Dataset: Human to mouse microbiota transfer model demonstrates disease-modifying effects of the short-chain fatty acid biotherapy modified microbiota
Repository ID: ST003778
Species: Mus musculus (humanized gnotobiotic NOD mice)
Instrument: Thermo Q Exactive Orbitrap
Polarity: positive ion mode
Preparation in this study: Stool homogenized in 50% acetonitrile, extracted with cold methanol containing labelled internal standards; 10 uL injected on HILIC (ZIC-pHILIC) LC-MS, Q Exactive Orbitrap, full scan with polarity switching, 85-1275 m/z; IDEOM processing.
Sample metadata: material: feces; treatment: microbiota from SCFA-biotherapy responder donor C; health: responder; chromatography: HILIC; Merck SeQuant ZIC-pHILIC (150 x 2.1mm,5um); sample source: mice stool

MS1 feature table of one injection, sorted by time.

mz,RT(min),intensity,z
148.0511,14.32,1.4e6,-
190.1191,14.34,3.2e6,-
308.1537,14.34,3.1e6,-
359.1574,14.34,1.8e6,-
403.1347,14.34,1.7e6,-
148.0484,14.34,1.7e6,-
148.0392,14.34,1.5e6,-
430.1828,14.34,1.3e6,-
148.0770,14.34,1.2e6,-
273.1083,14.35,3.8e6,-
466.2302,14.35,1.8e6,-
88.0393,14.37,4.0e6,-
352.1872,14.38,3.5e6,-
332.1612,14.38,3.2e6,-
255.0976,14.38,1.3e6,-
442.2194,14.38,1.1e6,-
398.2047,14.40,3.3e6,-
365.1821,14.40,3.1e6,-
259.0813,14.40,1.4e6,-
184.0721,14.40,1.2e6,-
287.1720,14.40,1.1e6,-
198.0438,14.41,2.5e6,-
279.1555,14.41,2.3e6,-
370.1717,14.41,1.4e6,-
337.1237,14.41,1.1e6,-
329.1707,14.43,3.0e6,-
262.1220,14.43,2.2e6,-
333.1650,14.43,1.5e6,-
219.0699,14.45,4.6e6,1
256.0934,14.45,3.2e6,-
208.1184,14.45,1.4e6,-
144.0658,14.45,1.4e6,-
212.0537,14.46,5.4e6,1
191.0747,14.46,1.9e6,-
337.2129,14.46,1.7e6,-
133.0690,14.46,1.3e6,-
356.1812,14.48,5.4e6,1
324.1554,14.48,2.0e6,1
249.1450,14.48,1.8e6,-
235.0927,14.48,1.1e6,-
313.1151,14.49,1.5e6,-
296.1609,14.49,1.3e6,-
222.1340,14.51,3.7e6,-
208.0722,14.51,3.3e6,-
266.0964,14.51,2.1e6,-
272.1123,14.51,2.1e6,-
204.1348,14.51,1.8e6,-
360.1501,14.51,1.8e6,-
218.1331,14.51,1.3e6,-
247.1407,14.51,1.2e6,-
125.0762,14.52,4.0e6,-
165.0884,14.52,2.4e6,-
110.0713,14.52,2.3e6,-
371.1806,14.52,2.0e6,1
161.0923,14.52,1.9e6,-
244.0931,14.52,1.6e6,-
300.1306,14.52,1.3e6,-
251.1118,14.52,1.1e6,-
421.1454,14.54,2.2e6,-
121.0690,14.54,1.3e6,-
236.1862,14.55,3.9e6,-
90.0549,14.55,3.2e6,-
296.0994,14.55,1.1e6,-
286.1764,14.57,4.4e6,-
250.0926,14.57,1.4e6,-
355.1863,14.57,1.3e6,-
345.1791,14.57,1.1e6,-
220.1185,14.58,2.7e6,-
202.0715,14.58,1.7e6,-
228.0983,14.58,1.7e6,-
343.1988,14.58,1.5e6,-
234.1088,14.58,1.2e6,-
253.1188,14.60,4.4e6,1
178.1079,14.60,2.7e6,-
293.1713,14.60,1.8e6,-
280.1033,14.60,1.6e6,-
453.2083,14.61,1.5e6,-
133.0803,14.63,1.6e6,-
448.1942,14.63,1.2e6,-
312.1558,14.63,1.2e6,-
303.1192,14.64,1.8e6,-
398.1923,14.64,1.6e6,-
261.1278,14.66,1.2e6,-
272.0764,14.66,1.1e6,-
203.1032,14.67,4.8e6,-
385.1242,14.67,1.7e6,-
401.1751,14.67,1.2e6,-
427.1825,14.69,2.1e6,-
211.1081,14.69,1.2e6,-
366.1397,14.69,1.1e6,-
94.0621,14.70,3.1e6,-
216.0983,14.70,2.6e6,-
318.1502,14.70,1.5e6,-
248.1246,14.70,1.3e6,-
396.1888,14.72,2.2e6,-
313.1762,14.72,1.5e6,-
373.1611,14.72,1.3e6,-
364.1873,14.72,1.3e6,-
314.1835,14.75,1.3e6,-
412.1825,14.75,1.3e6,-
175.0718,14.76,4.9e6,-
256.0817,14.76,4.2e6,-
278.1237,14.76,3.9e6,-
194.1029,14.76,1.6e6,-
310.1766,14.76,1.1e6,-
362.1695,14.78,1.2e6,-
412.2185,14.78,1.2e6,-
308.1480,14.78,1.1e6,-
400.2175,14.81,1.8e6,-
254.1505,14.81,1.4e6,-
91.0584,14.81,1.2e6,-
153.0901,14.81,1.2e6,-
193.0825,14.81,1.1e6,-
94.0622,14.83,4.1e6,-
315.1543,14.83,3.1e6,-
150.0649,14.83,2.9e6,-
282.1568,14.83,2.7e6,1
148.0726,14.83,2.3e6,-
314.1348,14.83,2.2e6,1
434.2258,14.83,1.6e6,-
374.1930,14.83,1.5e6,-
373.1726,14.83,1.5e6,-
302.0989,14.83,1.2e6,-
280.1658,14.83,1.1e6,-
170.0428,14.84,2.1e6,-
206.0665,14.84,1.3e6,-
287.1360,14.86,3.5e6,1
247.0928,14.86,3.0e6,-
319.1493,14.86,1.2e6,-
149.0580,14.86,1.2e6,-
306.1183,14.87,3.3e6,-
337.1608,14.87,2.1e6,-
349.1328,14.87,2.0e6,-
256.1181,14.87,1.5e6,-
289.1517,14.87,1.5e6,-
295.1658,14.87,1.3e6,-
267.0981,14.87,1.1e6,-
154.0745,14.89,4.2e6,-
351.1761,14.89,2.9e6,-
395.2303,14.89,2.6e6,-
324.1552,14.89,2.1e6,-
132.1021,14.89,1.4e6,-
102.0551,14.90,5.1e6,-
259.1404,14.90,2.9e6,-
148.0393,14.90,2.3e6,-
290.1355,14.92,4.6e6,-
226.0825,14.92,4.3e6,-
316.1870,14.92,2.1e6,-
432.2461,14.92,2.1e6,-
148.0511,14.92,2.0e6,-
401.1923,14.92,1.3e6,-
308.0646,14.93,4.7e6,-
282.1087,14.93,3.0e6,-
367.2227,14.93,2.9e6,-
358.1697,14.93,2.6e6,-
176.1035,14.93,2.3e6,-
112.0506,14.93,2.0e6,-
293.1347,14.93,1.3e6,-
402.1974,14.93,1.2e6,-
280.1396,14.95,3.1e6,-
304.1872,14.95,1.8e6,-
391.1829,14.95,1.3e6,-
176.0558,14.96,4.6e6,-
361.1731,14.96,2.5e6,-
375.1883,14.96,1.2e6,-
358.2090,14.98,1.4e6,-
327.1544,14.99,1.4e6,-
219.0980,15.01,1.7e6,-
343.1982,15.01,1.3e6,-
242.0663,15.01,1.2e6,-
142.0502,15.01,1.2e6,-
283.1287,15.02,3.6e6,1
369.2135,15.02,3.2e6,-
434.2126,15.02,1.9e6,-
404.1557,15.02,1.7e6,-
169.0588,15.02,1.6e6,-
158.0451,15.02,1.5e6,-
307.1659,15.02,1.4e6,-
264.0482,15.02,1.4e6,-
403.1805,15.02,1.1e6,-
188.0558,15.04,4.7e6,-
240.1347,15.05,4.8e6,1
206.0453,15.05,4.0e6,-
136.0639,15.05,3.7e6,-
466.2311,15.05,2.1e6,-
274.0921,15.05,1.8e6,-
292.1394,15.05,1.4e6,-
294.1451,15.05,1.1e6,-
132.0658,15.07,4.4e6,-
173.0925,15.07,1.6e6,-
228.0518,15.07,1.3e6,-
146.0926,15.08,4.6e6,-
434.2186,15.08,2.1e6,-
332.1823,15.08,1.7e6,-
256.6217,15.08,1.1e6,-
236.1244,15.10,4.8e6,-
288.1204,15.10,2.5e6,-
398.2040,15.10,2.3e6,-
262.1402,15.12,2.0e6,-
250.0823,15.12,1.5e6,-
